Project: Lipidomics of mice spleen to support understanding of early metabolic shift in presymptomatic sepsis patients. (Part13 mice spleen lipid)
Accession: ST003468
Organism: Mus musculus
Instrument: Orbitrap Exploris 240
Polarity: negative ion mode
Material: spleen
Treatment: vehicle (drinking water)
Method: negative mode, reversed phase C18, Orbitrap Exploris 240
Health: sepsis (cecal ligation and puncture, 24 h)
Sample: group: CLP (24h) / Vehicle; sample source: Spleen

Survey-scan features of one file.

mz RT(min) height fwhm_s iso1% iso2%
1007.479 6.73 1.1e5 8 69 31
945.510 6.74 3.3e5 8 50 18
867.497 6.74 1.1e5 6 - -
961.481 6.74 1.0e5 9 - -
863.535 6.74 1.0e5 9 - -
877.523 6.75 5.9e5 8 53 14
727.108 6.75 4.8e5 6 71 56
883.539 6.75 2.8e5 9 49 -
892.488 6.75 1.8e5 8 72 -
805.524 6.75 1.5e5 9 - -
831.527 6.75 1.2e5 7 78 24
962.079 6.77 2.6e5 5 - -
964.077 6.77 2.6e5 3 44 -
229.874 6.77 2.6e5 58 - -
963.080 6.77 2.6e5 4 - -
828.094 6.77 2.4e5 5 68 -
954.049 6.77 2.1e5 5 53 38
953.052 6.77 1.7e5 5 - -
952.050 6.77 1.6e5 6 - -
818.066 6.77 1.5e5 5 69 74
976.132 6.77 1.4e5 9 71 51
271.921 6.77 1.4e5 25 - -
968.102 6.77 1.3e5 13 83 49
960.476 6.77 1.0e5 9 - -
909.550 6.79 6.1e5 7 58 23
947.177 6.79 1.6e5 24 - -
966.105 6.79 1.4e5 12 - -
933.126 6.80 2.5e5 8 70 53
931.133 6.80 2.3e5 11 - -
949.176 6.80 1.3e5 22 61 39
918.547 6.81 5.1e5 8 52 23
738.507 6.81 4.8e5 7 41 -
980.517 6.81 2.6e5 8 67 -
840.531 6.81 1.8e5 8 54 50
986.533 6.81 1.5e5 7 53 22
806.104 6.82 1.4e5 11 63 -
948.179 6.82 1.2e5 20 - -
1048.505 6.83 1.9e5 7 52 22
204.974 6.83 1.5e5 28 - -
803.104 6.84 4.5e5 18 - -
